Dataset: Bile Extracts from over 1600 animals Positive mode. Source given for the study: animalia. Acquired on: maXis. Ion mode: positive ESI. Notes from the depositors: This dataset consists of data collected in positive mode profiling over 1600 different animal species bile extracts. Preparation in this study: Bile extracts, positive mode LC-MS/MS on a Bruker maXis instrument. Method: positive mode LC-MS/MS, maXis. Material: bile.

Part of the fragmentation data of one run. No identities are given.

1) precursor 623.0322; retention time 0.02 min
125.9902	3
287.9499	4
289.9453	6
291.9403	4
331.9521	14
333.9502	4
351.9618	7
352.9470	4
353.9580	5
391.9713	3
393.9717	19
395.9709	4
413.9778	16
415.9717	15
455.9879	21
457.9834	6
475.9933	20
477.9912	35
478.9870	5
540.0060	96
541.0096	12
558.0177	33
623.0305	100

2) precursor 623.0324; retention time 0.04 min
125.9918	4
269.9364	4
287.9477	5
289.9446	9
290.9275	5
291.9371	4
311.9405	4
329.9596	6
331.9508	12
333.9487	5
351.9590	11
353.9493	4
373.9636	5
393.9678	21
395.9704	4
411.9762	4
413.9770	17
415.9709	14
455.9868	20
457.9835	8
475.9920	22
477.9876	36
478.9912	6
540.0052	100
541.0016	10
558.0174	38
559.0234	4
623.0321	89

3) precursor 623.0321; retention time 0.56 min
269.9389	6
287.9433	4
289.9420	8
290.9276	4
309.9544	4
311.9451	4
329.9573	4
331.9527	11
349.9640	4
351.9595	8
352.9440	4
353.9574	7
373.9654	4
393.9670	24
395.9691	5
413.9756	20
415.9698	14
455.9876	23
457.9864	7
475.9926	23
477.9900	44
478.9857	5
494.0053	4
540.0042	100
541.0065	12
558.0175	38
559.0188	4
623.0323	96

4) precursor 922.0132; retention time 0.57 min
243.0669	2
285.1581	2
301.1175	2
301.1458	3
677.9814	2
790.0183	2
922.0145	100

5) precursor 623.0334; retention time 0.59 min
125.9913	4
245.9360	4
269.9343	5
287.9515	5
289.9425	7
290.9281	6
291.9381	5
309.9483	4
329.9573	5
331.9554	15
333.9469	4
351.9590	9
353.9517	6
373.9665	6
393.9695	25
395.9621	6
413.9729	14
415.9713	15
455.9864	23
457.9856	7
475.9915	24
477.9882	46
478.9891	5
540.0067	100
541.0101	13
558.0179	32
559.0135	4
623.0328	82

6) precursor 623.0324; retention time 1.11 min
125.9919	5
245.9347	4
269.9383	4
287.9462	5
289.9443	8
290.9253	4
291.9364	5
329.9594	4
331.9505	11
333.9508	4
351.9606	8
353.9532	6
373.9648	5
393.9682	23
395.9697	4
413.9726	17
415.9731	14
416.9546	4
455.9860	18
457.9776	7
475.9922	28
477.9892	40
478.9808	6
540.0064	100
541.0056	13
558.0156	32
559.0227	5
623.0331	94

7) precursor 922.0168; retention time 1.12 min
186.9991	2
222.9595	2
301.1459	3
564.9854	2
677.9934	2
789.9284	2
789.9824	5
922.0128	100

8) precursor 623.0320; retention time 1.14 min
269.9361	5
287.9475	4
289.9427	8
290.9260	5
291.9365	4
311.9453	4
329.9572	4
331.9497	13
333.9481	4
351.9577	9
353.9500	6
373.9657	4
391.9709	4
393.9731	24
395.9577	4
413.9774	16
415.9710	14
416.9572	4
455.9849	19
457.9813	7
475.9926	21
477.9888	41
478.9834	5
540.0060	100
541.0097	14
558.0157	33
559.0131	3
623.0317	84

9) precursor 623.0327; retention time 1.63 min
125.9922	5
204.9745	4
269.9338	4
287.9482	5
289.9409	8
291.9384	5
311.9457	5
329.9554	4
331.9536	13
333.9457	5
351.9597	10
353.9543	7
373.9645	5
391.9801	5
393.9694	25
395.9660	5
413.9758	19
415.9693	18
455.9858	20
457.9864	7
475.9947	26
477.9876	41
478.9802	5
540.0075	100
541.0093	12
558.0154	36
559.0215	5
623.0304	99

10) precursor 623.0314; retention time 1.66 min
125.9909	5
269.9335	4
287.9444	4
289.9405	7
290.9243	4
291.9379	4
329.9552	3
331.9535	11
349.9604	3
351.9588	8
352.9471	4
353.9507	4
373.9603	5
393.9687	20
395.9624	4
413.9761	19
415.9732	17
416.9553	4
455.9869	21
457.9810	6
475.9904	23
477.9902	40
478.9850	7
540.0065	100
541.0056	12
558.0160	32
559.0186	5
623.0317	85

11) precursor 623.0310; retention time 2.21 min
204.9761	4
267.9425	3
269.9305	3
287.9464	6
289.9446	5
290.9247	4
291.9398	5
309.9499	4
311.9502	4
329.9582	4
331.9528	10
333.9518	5
351.9571	8
352.9461	4
353.9562	5
393.9698	24
395.9666	6
413.9780	14
415.9734	16
455.9893	20
457.9836	7
475.9941	26
477.9916	40
478.9827	4
540.0047	99
541.0101	14
558.0159	32
623.0331	100

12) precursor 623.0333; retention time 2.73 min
125.9918	4
269.9320	6
287.9453	5
289.9444	9
290.9175	4
291.9349	5
331.9528	9
333.9458	5
349.9633	3
351.9591	11
352.9465	3
353.9537	5
373.9653	4
391.9755	4
393.9689	24
395.9695	5
413.9768	13
415.9732	17
455.9893	21
457.9776	7
475.9937	25
477.9897	41
478.9925	4
540.0070	100
541.0080	15
558.0170	33
559.0252	5
623.0339	89

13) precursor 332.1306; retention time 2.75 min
220.1145	7
221.1252	7
222.1249	4
224.1451	4
227.0995	3
234.1239	9
235.1333	7
236.1439	44
237.1182	3
237.1453	3
250.0897	4
250.1586	100
251.1571	36
252.1747	4
332.1300	85

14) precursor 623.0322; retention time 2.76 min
125.9910	4
269.9371	4
287.9477	4
289.9422	7
290.9259	4
291.9382	6
329.9566	3
331.9544	13
351.9593	11
352.9418	4
353.9580	5
371.9709	3
373.9614	5
393.9705	24
395.9655	5
413.9748	16
415.9711	17
416.9529	4
455.9891	20
457.9815	5
475.9921	25
477.9883	33
478.9797	6
540.0060	100
541.0098	10
558.0161	32
559.0188	4
623.0327	83

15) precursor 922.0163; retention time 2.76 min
218.0704	2
300.9757	2
301.0030	3
301.0702	11
301.1465	3
302.0869	2
303.0691	2
789.9774	2
922.0112	100

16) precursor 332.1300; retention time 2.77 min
121.1040	6
215.0531	5
221.1259	6
222.0910	5
227.1182	6
235.1201	5
236.1387	21
237.1500	9
250.0938	6
250.1579	100
251.1596	38
268.1641	6
314.2316	7
325.0573	6
330.0995	6
332.1326	50

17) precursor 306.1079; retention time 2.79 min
121.0960	5
154.9489	6
183.0007	6
195.0910	6
215.0402	6
224.0757	8
224.0978	12
224.1426	100
225.1170	8
225.1484	24
226.1390	8
304.1886	7

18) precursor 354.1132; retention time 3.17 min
167.0178	6
184.0582	5
208.1722	4
220.1120	5
234.1314	5
236.1424	18
238.1399	4
246.1257	8
250.1584	100
251.1492	13
253.0433	5
281.1475	5
282.8383	5
294.2422	6
295.2428	4
313.1664	5
354.1080	50

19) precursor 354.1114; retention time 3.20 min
149.1364	4
165.0247	5
182.1677	3
184.0755	5
184.1141	4
186.9913	4
189.1049	4
223.1304	3
225.1207	5
234.1231	8
235.1343	8
236.1401	26
237.1456	5
246.1133	6
249.0874	3
250.1575	100
251.1613	26
286.1704	4
354.1081	40

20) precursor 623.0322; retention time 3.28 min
125.9926	4
269.9395	5
287.9505	6
289.9388	7
290.9293	6
291.9424	5
311.9476	4
329.9590	5
331.9554	10
333.9438	4
351.9632	12
353.9562	5
373.9670	5
391.9722	4
393.9701	26
395.9626	6
413.9755	14
415.9731	17
455.9897	21
457.9816	8
475.9927	23
477.9857	41
478.9828	5
540.0063	100
541.0090	12
558.0202	40
559.0158	5
623.0330	92

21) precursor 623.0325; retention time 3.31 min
125.9932	4
269.9409	5
274.9303	4
287.9436	5
289.9424	6
290.9268	5
291.9380	5
329.9579	5
331.9518	16
333.9459	4
351.9598	10
352.9462	4
353.9568	4
373.9637	5
393.9694	26
395.9666	4
413.9764	14
415.9736	12
455.9871	20
457.9841	8
475.9912	25
477.9902	41
478.9857	6
540.0070	100
541.0107	14
558.0162	33
559.0275	5
623.0309	85

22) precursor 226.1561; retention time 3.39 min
121.0704	5
125.0144	7
131.9762	6
134.0995	5
182.0898	7
183.0921	5
196.1041	16
210.0986	14
210.1301	39
211.0967	7
211.1313	21
224.0901	9
226.1599	100

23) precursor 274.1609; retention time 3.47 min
104.1060	5
124.9841	4
124.9991	11
143.0099	4
179.1183	4
184.0722	100
185.0774	6
192.1340	4
195.0974	3
197.9564	3
214.1810	3
254.1537	32
255.1313	3
262.2114	8
272.1626	52

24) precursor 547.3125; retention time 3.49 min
96.0475	4
104.1021	4
123.0439	4
125.0053	6
126.0165	4
184.0718	100
185.0789	6
199.1427	6
269.2072	5
274.0964	5
290.2094	6
291.2100	4
314.9677	4
333.2119	5
349.1112	4
349.2200	4
351.2272	4
364.2239	12
364.2555	15
423.1872	5
424.2060	7
461.1429	5
464.2523	4
487.2437	4
488.1497	4
488.2292	4
493.2366	4
494.2252	4

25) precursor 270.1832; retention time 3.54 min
121.0786	4
131.0435	4
140.0716	4
150.0890	6
157.0928	4
168.0827	8
170.0759	4
179.1328	4
180.1424	4
184.0709	9
184.1040	6
185.1115	6
196.1145	6
208.1177	6
211.1452	5
212.1053	15
212.1465	6
213.1097	11
223.1121	5
226.1041	6
226.1322	7
240.1345	26
241.1404	22
242.1411	7
248.9901	4
254.1513	5
268.1521	4
270.1825	100

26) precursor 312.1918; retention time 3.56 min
104.1108	20
105.0368	6
121.0913	7
123.0982	7
126.0208	9
135.1136	9
149.1206	5
153.0913	6
157.0919	5
158.1033	5
163.1186	5
164.1640	6
173.1302	8
184.0082	6
184.0309	7
184.0710	100
185.0699	8
198.1628	7
211.1071	5
223.1568	5
243.1484	6
255.1947	6
258.1178	9
275.2010	9
310.2003	10

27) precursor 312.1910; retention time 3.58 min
104.1071	10
105.1144	3
113.0606	4
125.0031	7
126.0065	4
139.1037	4
139.1213	4
145.0975	4
148.0866	3
164.1109	3
171.0720	3
177.1261	5
178.0780	4
183.0089	3
184.0735	100
185.0756	9
198.1404	3
204.0464	6
217.1642	3
220.1161	4
242.0752	3
253.1951	3
258.1055	14
259.1107	4
281.2250	3
292.2468	4
310.1419	5
310.1774	8

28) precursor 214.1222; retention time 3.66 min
112.0507	5
119.0765	5
129.0475	4
131.0629	5
143.0719	8
156.0728	8
157.0887	36
168.0817	8
170.1031	6
175.0578	5
177.0565	5
180.0436	7
180.1000	6
181.0893	15
182.0888	5
184.0761	47
185.0811	41
186.0931	26
196.1101	4
214.1210	100

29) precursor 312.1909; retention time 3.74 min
104.1087	24
125.0001	13
184.0735	100
185.0746	8
258.1135	10

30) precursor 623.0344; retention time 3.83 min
125.9921	5
204.9751	4
269.9342	4
289.9439	6
290.9286	5
291.9387	5
329.9574	5
331.9554	11
351.9615	9
353.9547	6
373.9605	6
393.9711	24
395.9695	5
411.9837	4
413.9750	15
415.9728	14
416.9552	4
455.9879	21
457.9817	5
475.9939	23
477.9888	36
478.9746	4
540.0072	100
541.0057	12
558.0170	34
559.0207	6
564.3032	5
623.0320	88

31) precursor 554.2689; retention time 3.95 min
104.1093	32
125.0046	8
148.0043	41
184.0745	100
190.9520	10
211.1493	10
213.9711	6
223.0706	6
394.2253	6
400.2567	7
409.2297	8
411.2243	9
411.2529	9
427.2425	15
429.2527	7
430.2696	7
430.3218	6
457.1646	12
458.1541	7
474.3076	9
482.2313	11
500.1966	7
516.2490	6
518.2305	17
534.1758	11
534.2300	9
534.3233	11
552.2328	16

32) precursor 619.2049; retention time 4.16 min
269.9361	5
274.9280	3
287.9391	5
289.9402	7
291.9342	4
309.9476	4
329.9574	3
331.9507	12
333.9469	4
351.9570	5
353.9557	5
354.9393	3
373.9601	4
393.9663	17
395.9555	4
413.9744	14
415.9731	12
416.9648	4
455.9857	17
457.9885	6
475.9914	25
477.8968	4
477.9892	36
478.9754	3
540.0062	100
541.0049	8
558.0167	33
559.0322	3

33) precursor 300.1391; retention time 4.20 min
105.0786	4
121.1025	4
129.0279	3
133.1343	3
134.0986	4
135.1155	4
145.0905	5
149.1047	3
155.0713	4
155.0931	3
157.0803	6
158.1019	5
160.1130	100
161.0826	3
161.1171	10
166.0794	4
169.0514	4
174.1273	17
175.1424	12
182.0994	4
184.0772	11
211.1456	3
212.1515	4
213.1576	3
217.9946	3
265.1902	4

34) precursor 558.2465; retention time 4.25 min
157.0986	7
184.0643	14
319.2224	7
337.2545	27
338.2647	6
366.2749	6
413.2621	6
462.2619	10
500.2083	7
502.2195	12
506.2395	8
507.2403	6
520.2080	7
522.2254	9
523.2235	6
524.2217	16
534.1862	7
536.2407	7
537.2460	16
538.2538	11
542.2352	8
552.2247	8
554.1829	7
554.2317	14
555.1387	10
555.2508	100
556.1475	10
556.2458	81

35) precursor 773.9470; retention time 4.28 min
319.2433	3
337.2510	16
338.2547	4
462.2650	100
463.2690	29
464.2670	9
480.2758	42
481.2793	13
482.2769	4
498.2863	26
499.2899	8
516.2978	9
517.3007	3

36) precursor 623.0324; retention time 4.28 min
125.9908	4
269.9379	4
287.9475	5
289.9435	8
290.9268	4
291.9420	4
329.9575	4
331.9527	12
351.9611	8
353.9548	5
373.9670	5
393.9706	24
395.9677	4
413.9767	14
415.9738	13
455.9883	20
457.9806	6
475.9932	24
477.9893	35
478.9885	5
540.0057	98
541.0097	13
558.0165	34
623.0310	100

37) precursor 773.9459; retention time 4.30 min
319.2402	3
337.2501	15
338.2531	5
462.2651	100
463.2697	31
464.2658	8
480.2760	42
481.2781	12
482.2756	3
498.2865	24
499.2902	9
516.2947	9

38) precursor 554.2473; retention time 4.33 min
104.1041	1
125.0011	1
145.0677	1
148.0020	1
184.0722	18
185.0755	1
208.0733	1
261.2235	1
319.2438	1
324.2445	1
337.2593	1
484.2114	1
484.2636	1
485.2415	1
500.2046	2
501.2245	1
502.2436	1
506.2302	1
516.1882	1
518.2256	3
518.3282	1
520.2280	1
536.2282	11
536.3577	1
537.2341	3
538.2332	2
552.2261	1
554.2436	100

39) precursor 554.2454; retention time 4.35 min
104.1085	2
121.1046	1
124.9998	1
148.0055	2
184.0716	11
185.1180	1
269.1616	1
410.3565	1
413.2650	1
428.3449	1
431.3054	1
484.2479	1
500.2213	1
501.2152	1
502.2237	1
502.2772	1
511.1395	1
518.2206	3
519.2215	1
520.2709	1
521.2545	1
536.1384	2
536.2327	10
537.2374	3
538.2446	2
539.2580	1
552.2338	3
554.2473	100

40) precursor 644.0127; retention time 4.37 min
104.1083	7
109.0667	7
126.0156	6
148.0031	5
154.9211	4
184.0764	9
195.9615	7
208.9526	7
213.9687	14
285.1867	4
319.2132	4
337.2689	5
413.2305	5
526.2611	7
536.2659	5
554.0476	5
554.1039	8
554.2460	100
555.2527	35
556.2095	6
556.2513	9
564.2407	6
572.2650	19
573.1874	5
577.1843	5
605.3248	5
612.7175	5
624.3313	4

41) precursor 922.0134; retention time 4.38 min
184.0761	3
337.2567	3
453.1830	3
462.2652	4
478.2628	2
480.2701	4
554.2165	3
554.2504	4
555.2488	3
560.2624	7
561.2532	2
565.9731	2
586.1407	2
664.8735	2
822.4719	2
922.0168	100

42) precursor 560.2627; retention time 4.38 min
107.0813	3
119.0890	4
141.1099	3
149.1326	3
184.0756	12
185.0806	3
190.9516	5
195.9472	3
199.1381	3
201.1588	3
205.1623	3
211.0813	3
213.9655	3
223.9984	3
253.1966	4
260.0022	3
337.2635	5
403.0498	3
516.1844	4
522.2116	3
522.3221	3
524.2100	4
541.3266	3
554.2319	5
555.2535	3
557.2515	7
558.2420	11
560.2660	100

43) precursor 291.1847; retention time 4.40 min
158.0892	1
171.0948	2
173.0684	2
174.0734	1
185.1077	4
187.0840	1
199.9945	1
202.1050	1
239.1835	1
246.1208	1
247.1212	2
248.1181	2
249.1392	1
261.1396	18
262.1411	6
263.1343	1
274.2072	1
275.1530	6
276.1636	1
291.1852	100

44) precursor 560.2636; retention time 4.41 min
101.0613	6
104.1088	9
107.0872	7
126.0209	19
147.1154	9
159.1152	7
161.1341	8
184.0779	22
229.1635	9
257.1923	8
288.0797	6
319.2254	10
337.2624	23
353.2293	7
355.2670	10
373.2386	7
436.2613	9
436.3264	7
480.2793	9
482.2849	7
521.2589	7
524.2319	10
542.2444	7
554.2485	7
557.2509	8
558.2405	12
558.3602	7
560.2598	100

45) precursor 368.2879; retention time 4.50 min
100.1105	4
104.1113	4
107.0522	3
139.1268	9
155.0910	4
156.1239	3
170.1139	7
172.1265	13
182.1603	36
183.1192	4
183.1727	4
184.0757	9
209.0380	3
211.1012	4
211.1517	5
213.1662	5
214.1165	3
217.1753	3
254.1519	5
254.1889	46
255.1713	4
295.2164	4
321.2156	3
348.2430	4
353.2512	6
366.2432	6
366.2737	5
368.2910	100

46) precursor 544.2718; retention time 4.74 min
104.0975	4
126.0225	2
159.0502	2
161.1336	3
163.1081	4
184.0705	13
201.1574	3
208.0505	2
215.1822	3
216.1895	4
259.1328	2
295.2245	2
337.2472	3
413.3347	3
464.2806	5
465.2786	2
481.3013	2
490.1996	3
506.2422	3
516.2031	2
518.2027	2
520.2208	3
522.2319	3
524.2501	10
526.2498	9
538.2483	3
542.2509	49
544.2662	100

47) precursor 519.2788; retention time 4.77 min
126.0225	5
148.0045	72
149.1345	3
161.1340	4
208.0632	6
215.1825	5
229.1633	4
243.1776	3
321.2525	5
339.2704	16
340.2667	5
361.2507	10
379.2624	5
395.2531	5
397.2696	35
464.2829	81
465.2844	27
466.2866	8
486.2640	100
487.2697	7
502.2335	20
503.2322	8
504.2743	49
505.2775	7

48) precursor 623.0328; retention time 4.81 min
125.9923	4
287.9465	5
289.9403	7
290.9257	5
291.9377	5
309.9517	4
329.9556	5
331.9535	13
333.9492	4
351.9603	11
353.9575	6
373.9605	5
391.9745	4
393.9695	25
395.9665	6
413.9757	17
415.9716	13
455.9864	20
457.9832	6
475.9944	26
477.9882	39
478.9857	5
540.0057	100
541.0097	11
558.0161	33
559.0229	4
602.0267	4
623.0317	92

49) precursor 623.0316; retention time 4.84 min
125.9908	4
247.9335	4
269.9359	6
287.9459	6
289.9452	9
290.9270	6
291.9443	4
311.9478	4
329.9577	5
331.9517	12
333.9498	5
349.9647	5
351.9590	9
353.9557	5
373.9608	7
393.9667	26
395.9616	4
413.9752	16
415.9742	15
455.9856	22
457.9842	7
475.9937	24
477.9890	37
478.9835	6
540.0056	100
541.0073	14
558.0190	28
623.0327	85

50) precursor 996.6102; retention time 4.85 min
339.2576	3
464.1449	3
464.2096	8
464.2791	100
465.2853	27
466.2823	7
482.2454	8
482.2914	22
483.3047	5
500.2973	10
501.3055	3
502.3103	7
544.2778	5
545.2759	3

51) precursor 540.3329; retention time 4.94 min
104.1066	6
107.0796	4
125.0012	5
126.0237	5
145.0990	4
184.0741	100
185.0775	13
250.1186	4
379.2906	3
380.2997	3
459.3108	4
504.3098	9
520.3398	5
538.2523	18
